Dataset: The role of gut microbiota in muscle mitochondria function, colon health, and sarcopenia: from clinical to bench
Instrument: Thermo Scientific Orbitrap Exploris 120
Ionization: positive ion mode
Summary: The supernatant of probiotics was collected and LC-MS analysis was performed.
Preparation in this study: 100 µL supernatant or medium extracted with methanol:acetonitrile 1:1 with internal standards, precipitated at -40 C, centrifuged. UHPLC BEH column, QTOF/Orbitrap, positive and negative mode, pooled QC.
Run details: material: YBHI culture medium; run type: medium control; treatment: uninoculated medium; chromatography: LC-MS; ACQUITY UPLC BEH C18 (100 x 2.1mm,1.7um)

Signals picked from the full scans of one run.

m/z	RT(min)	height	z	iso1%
522.3	2.43	2.4e5	-	-
322.2	2.44	1.1e6	1	23
723.4	2.44	5.4e5	-	-
130.1	2.44	3.9e5	-	-
503.2	2.44	3.3e5	-	-
702.4	2.44	3.3e5	-	-
640.3	2.44	2.5e5	-	-
274.2	2.45	3.3e6	1	14
479.2	2.45	2.0e6	-	-
99.1	2.45	1.9e6	-	-
320.2	2.45	1.3e6	1	17
528.3	2.45	1.2e6	-	-
197.1	2.45	8.8e5	-	-
624.2	2.45	7.3e5	-	-
296.2	2.45	4.6e5	-	-
228.1	2.45	3.2e5	-	-
468.3	2.45	3.0e5	-	-
285.1	2.45	2.8e5	-	-
248.1	2.45	2.7e5	-	-
144.1	2.45	2.5e5	-	-
483.2	2.46	3.7e6	-	-
548.3	2.46	3.4e6	1	31
212.1	2.46	2.3e6	-	-
639.3	2.46	2.3e6	1	39
306.1	2.46	1.7e6	1	18
701.4	2.46	1.5e6	1	48
499.2	2.46	1.2e6	-	-
183.1	2.46	9.2e5	-	-
416.2	2.46	8.8e5	-	-
570.3	2.46	8.0e5	-	-
181.1	2.46	7.9e5	-	-
587.3	2.46	7.5e5	-	-
391.2	2.46	6.1e5	-	-
836.5	2.46	4.0e5	-	-
839.5	2.46	3.1e5	-	-
778.4	2.46	2.9e5	-	-
471.2	2.46	2.7e5	-	-
373.2	2.47	2.7e6	1	22
299.2	2.47	2.5e6	-	-
498.3	2.47	2.2e6	1	31
